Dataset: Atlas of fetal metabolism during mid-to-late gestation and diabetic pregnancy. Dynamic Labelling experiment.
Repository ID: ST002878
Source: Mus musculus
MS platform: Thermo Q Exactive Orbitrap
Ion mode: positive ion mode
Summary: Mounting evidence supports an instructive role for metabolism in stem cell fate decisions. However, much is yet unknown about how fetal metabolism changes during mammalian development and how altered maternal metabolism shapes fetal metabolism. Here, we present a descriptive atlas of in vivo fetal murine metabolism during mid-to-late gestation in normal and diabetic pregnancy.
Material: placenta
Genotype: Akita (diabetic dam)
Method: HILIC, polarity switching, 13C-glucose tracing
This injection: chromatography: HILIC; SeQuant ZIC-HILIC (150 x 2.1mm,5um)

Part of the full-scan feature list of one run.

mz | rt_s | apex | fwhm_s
430.009 | 549 | 1.2e4 | 18
506.004 | 549 | 1.1e4 | 14
527.986 | 549 | 1.1e4 | 14
278.063 | 549 | 8.5e3 | 14
402.019 | 549 | 8.5e3 | 14
367.073 | 549 | 6.7e3 | 14
202.885 | 549 | 6.6e3 | 124
114.128 | 549 | 4.8e3 | 178
283.018 | 552 | 7.3e4 | 21
98.984 | 552 | 4.7e4 | 18
243.073 | 552 | 4.7e4 | 28
127.039 | 552 | 4.4e4 | 18
225.015 | 552 | 3.3e4 | 18
305.000 | 552 | 2.5e4 | 21
145.097 | 552 | 1.4e4 | 32
265.055 | 552 | 1.2e4 | 32
333.057 | 552 | 1.1e4 | 25
140.010 | 552 | 7.1e3 | 14
326.982 | 552 | 6.3e3 | 32
282.099 | 552 | 6.2e3 | 21
424.958 | 552 | 5.9e3 | 14
287.037 | 552 | 5.0e3 | 21
175.082 | 556 | 5.4e4 | 14
207.005 | 556 | 1.6e4 | 18
133.059 | 556 | 1.5e4 | 18
289.038 | 556 | 1.1e4 | 14
953.492 | 556 | 9.6e3 | 21
119.085 | 556 | 6.4e3 | 201
232.040 | 556 | 4.3e3 | 38
81.070 | 556 | 4.0e3 | 46
529.983 | 559 | 4.0e4 | 17
297.174 | 559 | 3.8e4 | 17
681.066 | 559 | 3.4e4 | 21
295.149 | 559 | 3.2e4 | 18
680.923 | 559 | 3.0e4 | 21
277.102 | 559 | 2.8e4 | 14
520.251 | 559 | 2.8e4 | 17
681.353 | 559 | 2.3e4 | 28
596.059 | 559 | 2.2e4 | 24
596.184 | 559 | 2.1e4 | 24
